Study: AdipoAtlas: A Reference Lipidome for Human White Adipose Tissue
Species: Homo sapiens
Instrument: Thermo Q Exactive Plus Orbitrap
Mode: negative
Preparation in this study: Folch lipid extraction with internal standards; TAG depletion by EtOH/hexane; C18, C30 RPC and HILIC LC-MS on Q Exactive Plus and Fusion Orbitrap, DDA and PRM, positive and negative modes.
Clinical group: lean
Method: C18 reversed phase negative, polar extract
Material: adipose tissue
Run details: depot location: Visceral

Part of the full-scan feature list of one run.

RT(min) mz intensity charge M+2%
0.79 608.809 3.8e4 - -
0.79 178.949 5.2e4 - -
0.79 198.803 3.7e4 - -
0.80 332.860 4.1e4 - -
0.83 160.976 4.3e4 - -
0.83 372.901 3.9e4 - -
0.85 112.986 7.5e5 - -
0.85 239.903 2.2e5 - -
0.85 285.908 6.5e4 - -
0.85 257.914 4.6e4 - -
0.85 191.946 4.4e4 - -
0.85 240.911 4.3e4 - -
0.85 148.939 4.2e4 - -
0.85 317.880 3.5e4 - -
0.86 256.955 4.3e5 1 4
0.86 242.943 3.0e5 - -
0.86 172.958 2.5e5 - -
0.86 228.960 1.9e5 - -
0.86 229.874 1.9e5 - -
0.86 231.871 7.0e4 - -
0.86 210.950 6.9e4 - -
0.86 288.927 5.3e4 - -
0.86 272.883 4.0e4 - -
0.86 218.963 3.9e4 - -
0.86 154.947 3.5e4 - -
0.87 310.931 1.4e5 - -
0.87 219.845 9.3e4 - -
0.87 232.925 6.8e4 - -
0.87 221.842 6.3e4 - -
0.87 265.851 4.6e4 - -
0.87 592.836 3.8e4 - -
0.87 232.915 3.5e4 - -
0.87 411.881 3.4e4 - -
0.87 267.848 3.4e4 - -
0.88 384.862 3.3e5 - -
0.88 316.874 1.9e5 - -
0.88 378.918 1.8e5 - -
0.88 127.870 1.5e5 - -
0.88 514.893 1.3e5 - -
0.88 446.906 1.1e5 - -
0.88 248.887 8.3e4 - -
0.88 452.849 8.2e4 - -
0.88 582.881 8.0e4 - -
0.88 396.891 7.2e4 - -
0.88 386.858 7.1e4 - -
0.88 520.837 6.7e4 - -
0.88 374.833 6.1e4 - -
0.88 318.871 5.2e4 - -
0.88 436.877 4.5e4 - -
0.88 368.889 4.5e4 - -
0.88 365.888 4.4e4 - -
0.88 650.868 4.3e4 - -
0.88 395.894 4.2e4 - -
0.88 312.884 3.8e4 - -
0.88 300.902 3.6e4 - -
0.88 392.895 3.6e4 - -
0.89 170.871 4.2e5 - -
0.89 172.868 2.8e5 - -
0.89 164.836 2.6e5 - -
0.89 128.878 2.6e5 - -
0.89 207.837 2.2e5 - -
0.89 205.839 2.2e5 - -
0.89 209.834 7.1e4 - -
0.89 666.840 6.9e4 - -
0.89 158.847 5.4e4 - -
0.89 174.865 4.8e4 - -
0.89 130.875 4.1e4 - -
0.90 160.842 7.6e5 1 84
0.90 126.881 4.4e5 - -
0.90 161.850 4.5e4 - -
0.90 136.872 4.0e4 - -
0.90 168.836 3.8e4 - -
0.92 136.863 9.6e5 - -
0.92 134.894 1.3e5 - -
0.92 163.897 1.3e5 - -
0.92 165.894 6.6e4 - -
0.93 176.817 5.6e5 - -
0.93 180.812 1.7e5 - -
0.93 248.952 6.6e4 - -
0.93 1046.748 3.9e4 - -
0.94 136.862 3.0e5 - -
0.94 138.860 1.9e5 - -
0.94 119.907 9.8e4 - -
0.94 118.927 3.5e4 - -
0.94 904.761 3.4e4 - -
0.95 134.866 1.2e6 - -
0.95 116.928 8.1e5 - -
0.95 1054.780 9.1e4 - -
0.95 879.797 6.1e4 - -
0.95 806.796 5.3e4 - -
0.95 890.716 4.4e4 - -
0.95 214.922 4.1e4 - -
0.95 121.904 4.0e4 - -
0.95 312.095 3.6e4 - -
0.96 178.815 6.8e5 - -
0.96 114.990 4.6e5 - -
0.96 424.833 2.4e5 - -
0.96 492.821 2.3e5 - -
0.96 121.944 2.0e5 - -
0.96 146.966 1.8e5 - -
0.96 840.789 1.8e5 1 59
0.96 986.792 1.3e5 - -
0.96 908.777 1.3e5 - -
0.96 162.912 1.2e5 - -
0.96 278.829 1.1e5 - -
0.96 224.951 1.1e5 - -
0.96 103.976 1.0e5 - -
0.96 812.809 1.0e5 - -
0.96 140.968 9.8e4 - -
0.96 832.757 9.5e4 - -
0.96 550.779 9.3e4 - -
0.96 222.765 9.1e4 - -
0.96 764.770 9.0e4 - -
0.96 110.976 8.8e4 - -
0.96 313.880 8.4e4 - -
0.96 112.989 8.2e4 - -
0.96 494.818 7.7e4 - -
0.96 738.808 7.7e4 1 -
0.96 112.999 7.6e4 - -
0.96 461.881 6.6e4 - -
0.96 630.792 6.4e4 - -
0.96 1044.750 6.3e4 1 -
0.96 414.805 6.2e4 - -
0.96 552.776 5.7e4 - -
0.96 101.981 5.6e4 - -
0.96 124.991 5.3e4 - -
0.96 136.034 5.2e4 - -
0.96 943.768 5.0e4 - -
0.96 1015.771 4.8e4 - -
0.96 620.764 3.4e4 - -
0.97 230.900 9.3e5 - -
0.97 119.947 5.6e5 - -
0.97 197.963 5.0e5 - -
0.97 286.861 4.9e5 - -
0.97 288.858 4.9e5 - -
0.97 333.938 3.8e5 - -
0.97 560.808 2.8e5 - -
0.97 354.849 2.7e5 - -
0.97 490.823 2.6e5 - -
0.97 356.846 2.5e5 - -
0.97 558.811 2.4e5 - -
0.97 626.798 2.1e5 - -
0.97 220.871 2.1e5 - -
0.97 148.904 2.0e5 - -
0.97 146.906 1.9e5 - -
0.97 218.874 1.9e5 - -
0.97 160.915 1.8e5 - -
0.97 132.049 1.8e5 - -
0.97 696.782 1.5e5 - -
0.97 290.855 1.4e5 - -
0.97 139.007 1.4e5 - -
0.97 232.897 1.3e5 - -
0.97 436.859 1.1e5 - -
0.97 150.886 9.4e4 - -
0.97 749.835 9.3e4 - -
0.97 748.837 9.1e4 - -
0.97 276.832 8.9e4 - -
0.97 830.761 8.9e4 - -
0.97 762.773 8.8e4 - -
0.97 182.810 8.5e4 - -
0.97 358.843 8.0e4 - -
0.97 426.830 7.8e4 - -
0.97 222.868 7.6e4 - -
0.97 280.827 7.5e4 - -
0.97 526.855 6.9e4 - -
0.97 618.767 6.5e4 - -
0.97 686.754 6.2e4 - -
0.97 393.893 6.2e4 - -
0.97 898.748 6.1e4 - -
0.97 197.043 6.1e4 - -
0.97 616.770 5.9e4 - -
0.97 811.810 5.8e4 - -
0.97 166.018 5.1e4 - -
0.97 292.938 5.1e4 - -
0.97 143.035 5.0e4 - -
0.97 210.842 4.8e4 - -
0.97 180.033 4.1e4 - -
0.97 640.821 4.1e4 - -
0.97 322.893 4.1e4 - -
0.98 432.865 1.1e6 1 58
0.98 646.856 1.1e6 1 28
0.98 364.877 1.1e6 1 67
0.98 500.852 9.7e5 1 63
0.98 568.840 8.2e5 1 61
0.98 636.827 5.8e5 1 58
0.98 172.941 4.8e5 - -
0.98 704.815 3.0e5 1 70
0.98 188.935 2.6e5 - -
0.98 401.925 2.5e5 - -
0.98 265.950 2.4e5 - -
0.98 422.836 2.3e5 - -
0.98 772.802 2.1e5 - -
0.98 323.909 1.9e5 - -
0.98 628.795 1.8e5 - -
0.98 774.799 1.7e5 - -
0.98 694.786 1.6e5 - -
0.98 459.884 1.5e5 - -
0.98 391.896 1.5e5 - -
0.98 368.871 1.3e5 - -
0.98 255.922 1.2e5 - -
0.98 159.869 1.2e5 - -
0.98 527.871 1.1e5 - -
0.98 312.968 1.0e5 - -
0.98 152.083 9.8e4 - -
0.98 976.764 9.5e4 - -
0.98 572.833 9.3e4 - -
0.98 363.127 8.1e4 - -
0.98 138.875 8.0e4 - -
0.98 595.859 7.8e4 - -
0.98 1122.767 7.8e4 - -
0.98 152.883 7.7e4 - -
0.98 680.850 7.4e4 - -
0.98 152.978 7.4e4 - -
0.98 562.805 7.3e4 - -
0.98 978.761 7.1e4 - -
0.98 920.803 6.7e4 - -
0.98 157.963 6.7e4 - -
0.98 198.049 6.6e4 - -
0.98 449.855 6.1e4 - -
0.98 482.792 6.1e4 - -
0.98 807.794 6.1e4 - -
0.98 548.782 6.0e4 - -
0.98 403.048 5.6e4 - -
0.98 458.868 5.6e4 - -
0.98 381.868 5.6e4 - -
0.98 383.178 5.5e4 - -
0.98 710.827 5.3e4 - -
0.98 1112.737 5.2e4 - -
0.98 1036.718 5.1e4 - -
0.98 1180.724 5.0e4 - -
0.98 673.875 5.0e4 - -
0.98 744.821 4.9e4 - -
0.98 187.934 4.6e4 - -
0.98 880.796 4.6e4 - -
0.98 968.732 4.6e4 - -
0.98 390.880 4.3e4 - -
0.98 164.002 3.7e4 - -
0.98 724.872 7.0e5 1 5
0.98 714.843 6.9e5 1 29
0.98 135.031 6.7e5 - -
0.98 782.831 4.5e5 1 26
0.98 850.818 3.3e5 1 23
0.98 126.905 3.1e5 - -
0.98 224.803 2.9e5 - -
0.98 469.913 2.4e5 - -
0.98 267.073 2.3e5 - -
0.98 537.900 2.1e5 - -
0.98 918.806 1.7e5 - -
0.98 157.871 1.6e5 - -
0.98 605.888 1.5e5 - -
0.98 220.907 1.3e5 - -
0.98 136.877 1.1e5 - -
0.98 154.974 1.0e5 - -
0.98 468.896 1.0e5 - -
0.98 777.816 9.7e4 1 -
0.98 504.846 9.2e4 - -
0.98 248.003 8.2e4 - -
0.98 325.906 7.9e4 - -
0.98 910.774 7.6e4 - -
0.98 909.777 7.1e4 - -
0.98 487.305 6.4e4 - -
0.98 232.856 6.3e4 - -
0.98 166.964 6.2e4 - -
0.98 380.955 6.1e4 - -
0.98 407.153 6.0e4 - -
0.98 350.868 5.4e4 - -
0.98 594.842 5.1e4 - -
0.98 339.152 5.0e4 - -
0.98 196.023 4.9e4 - -
0.98 222.872 4.3e4 - -
0.98 343.062 4.1e4 - -
0.98 213.964 3.9e4 - -
0.98 174.898 3.5e4 - -
0.99 109.006 7.1e5 - -
0.99 155.874 5.5e5 - -
0.99 251.113 2.9e5 1 -
0.99 176.993 2.2e5 - -
0.99 157.872 2.2e5 - -
0.99 226.801 1.6e5 - -
0.99 203.018 1.3e5 - -
0.99 210.884 1.3e5 - -
0.99 884.812 7.9e4 - -
0.99 271.006 7.8e4 - -
0.99 244.981 6.6e4 - -
0.99 216.861 6.1e4 - -
0.99 124.007 6.0e4 - -
0.99 126.997 5.4e4 - -
0.99 988.790 4.9e4 - -
1.00 275.075 1.2e5 - -
1.00 128.035 1.1e5 - -
1.00 164.071 7.1e4 - -
1.00 134.047 7.0e4 - -
1.00 1190.754 5.7e4 - -
1.00 913.790 5.0e4 - -
1.00 1020.785 4.7e4 1 -
1.01 226.995 4.5e5 - -
1.01 179.057 3.4e5 - -
1.01 207.087 2.9e5 - -
1.01 163.061 2.5e5 - -
1.01 229.941 2.3e5 - -
1.01 137.035 2.1e5 - -
1.01 339.166 1.9e5 - -
1.01 119.035 1.5e5 - -
1.01 204.124 1.3e5 - -
1.01 211.018 1.1e5 - -
1.01 816.825 1.1e5 - -
1.01 428.961 1.1e5 - -
1.01 196.011 1.0e5 - -
1.01 118.963 9.6e4 - -
1.01 174.899 9.5e4 - -
1.01 536.884 9.4e4 - -
1.01 817.824 9.2e4 - -
1.01 332.922 9.0e4 - -
1.01 400.909 8.8e4 - -
1.01 604.871 8.5e4 - -
1.01 383.192 8.4e4 - -
1.01 335.061 8.1e4 - -
1.01 212.882 8.1e4 - -
1.01 294.983 7.4e4 - -
1.01 247.045 6.9e4 - -
1.01 374.221 6.5e4 - -
1.01 1064.808 6.2e4 - -
1.01 163.043 6.0e4 - -
1.01 111.020 5.8e4 - -
1.01 1025.800 5.8e4 - -
1.01 264.934 5.1e4 - -
1.01 131.950 5.1e4 - -
1.01 952.799 4.9e4 - -
1.01 191.931 4.9e4 - -
1.01 672.859 4.9e4 - -
1.01 846.802 4.8e4 - -
1.01 948.783 4.5e4 - -
1.01 890.825 4.5e4 - -
1.01 452.238 4.5e4 - -
1.01 187.061 4.0e4 - -
1.01 822.340 3.8e4 2 -
1.02 157.012 6.4e5 - -
1.02 792.860 3.9e5 - -
1.02 276.956 3.8e5 - -
1.02 295.140 2.5e5 1 -
1.02 292.987 1.8e5 - -
1.02 146.983 1.3e5 - -
1.02 360.974 1.3e5 - -
1.02 231.048 1.1e5 - -
1.02 753.851 1.1e5 1 -
1.02 855.832 1.1e5 - -
1.02 821.839 9.9e4 1 -
1.02 319.101 9.1e4 - -
1.02 157.050 8.8e4 - -
1.02 142.996 8.3e4 - -
1.02 719.858 8.2e4 - -
1.02 187.022 7.2e4 - -
1.02 227.054 7.0e4 - -
1.02 427.218 6.5e4 - -
1.02 169.050 6.0e4 - -
1.02 186.052 5.6e4 - -
1.02 957.813 4.7e4 - -
1.02 991.807 4.6e4 - -
1.02 189.077 4.4e4 - -
1.02 316.964 3.8e4 - -
1.02 138.056 3.7e4 - -
1.03 278.954 2.0e5 - -
1.03 145.050 1.5e5 - -
1.03 171.027 1.2e5 - -
1.03 214.960 1.1e5 - -
1.03 923.820 9.6e4 - -
1.03 224.999 9.5e4 - -
1.03 826.854 8.2e4 - -
1.03 384.250 8.0e4 - -
1.03 168.989 7.8e4 - -
1.03 131.035 5.4e4 - -
1.03 322.904 5.2e4 - -
1.03 987.793 5.0e4 - -
1.03 962.828 4.1e4 - -
1.03 130.087 3.9e4 - -
1.03 158.082 3.7e4 - -
1.03 310.861 3.7e4 - -
1.04 113.024 1.3e5 - -
1.04 685.864 6.2e4 - -
1.04 309.057 5.3e4 - -
1.04 176.896 5.0e4 - -
1.04 919.805 4.9e4 - -
1.04 302.101 4.3e4 - -
1.04 191.931 3.5e4 - -
1.04 112.988 2.6e5 - -
1.04 928.834 1.5e5 - -
1.04 174.899 1.2e5 - -
1.04 787.845 1.1e5 - -
1.04 138.913 7.9e4 - -
1.04 280.951 6.9e4 - -
1.04 793.863 6.7e4 - -
1.04 243.062 6.0e4 - -
1.04 180.923 6.0e4 - -
1.04 894.841 6.0e4 - -
1.04 690.879 5.4e4 - -
1.04 1055.780 4.0e4 - -
1.04 856.832 4.0e4 - -
1.04 427.204 3.7e4 - -
1.04 788.347 3.7e4 - -
1.04 1059.794 3.4e4 - -
